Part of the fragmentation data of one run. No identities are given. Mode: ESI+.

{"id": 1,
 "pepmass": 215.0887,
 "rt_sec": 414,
 "MZ": [179.1060,215.0867],
 "I": [12.2,100.0]}

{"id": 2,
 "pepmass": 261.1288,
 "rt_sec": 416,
 "MZ": [177.1029,212.9123,214.1607,228.8922,237.8761,259.1221,261.1275],
 "I": [4.3,7.8,4.5,5.8,4.5,5.1,100.0]}

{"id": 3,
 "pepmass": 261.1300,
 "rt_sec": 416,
 "MZ": [138.1050,162.9049,227.1548,231.9042,236.8783,259.1071,261.1320],
 "I": [5.0,6.5,5.3,8.2,3.1,4.7,100.0]}

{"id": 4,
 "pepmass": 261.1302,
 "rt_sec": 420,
 "MZ": [204.9167,259.1094,261.1316],
 "I": [5.1,3.9,100.0]}

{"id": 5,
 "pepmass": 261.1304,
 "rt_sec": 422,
 "MZ": [217.0920,259.1113,261.1294],
 "I": [3.6,11.1,100.0]}

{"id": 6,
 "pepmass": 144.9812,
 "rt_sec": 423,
 "MZ": [113.0168,121.9645,123.9637,125.0378,131.9608,144.9784],
 "I": [10.2,100.0,17.8,4.2,6.0,54.4]}

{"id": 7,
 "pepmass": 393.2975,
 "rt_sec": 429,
 "MZ": [117.0940,121.0418,149.0221,168.0310,172.0835,235.0320,235.2142,236.0297,281.1663,284.8084,377.0286,393.2961],
 "I": [10.0,7.5,14.4,4.6,7.1,2.7,7.5,6.6,4.8,8.2,8.4,100.0]}

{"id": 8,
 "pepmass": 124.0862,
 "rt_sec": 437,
 "MZ": [77.0361,84.0525,92.0449,107.0571,124.0869],
 "I": [4.8,4.1,4.6,6.2,100.0]}

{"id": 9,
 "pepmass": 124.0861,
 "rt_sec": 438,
 "MZ": [83.0592,124.0863],
 "I": [9.1,100.0]}

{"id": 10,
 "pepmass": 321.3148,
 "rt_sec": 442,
 "MZ": [81.0614,83.0722,91.0434,95.0826,105.0615,135.1157,164.1401,207.2059,285.0959,303.3004,304.3113,307.2465,319.1377,319.1780,319.2214,321.3112],
 "I": [9.6,9.0,12.6,14.6,7.6,7.9,9.6,5.3,5.9,33.2,18.3,5.3,9.8,8.7,12.9,100.0]}

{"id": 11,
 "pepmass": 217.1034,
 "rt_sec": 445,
 "MZ": [87.0400,211.1130,217.1035],
 "I": [1.3,6.0,100.0]}

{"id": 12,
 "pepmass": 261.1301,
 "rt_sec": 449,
 "MZ": [176.1441,179.1059,214.0649,247.1669,249.8837,261.1296],
 "I": [6.4,6.4,5.6,5.7,5.4,100.0]}

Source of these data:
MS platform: maXis
Study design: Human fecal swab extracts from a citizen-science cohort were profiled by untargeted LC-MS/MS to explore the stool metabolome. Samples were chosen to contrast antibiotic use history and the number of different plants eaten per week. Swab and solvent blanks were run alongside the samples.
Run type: blank
Title: AMG 500 09202016
Tags: Fecal, American Gut, Vegetarian, Carnivore
MassIVE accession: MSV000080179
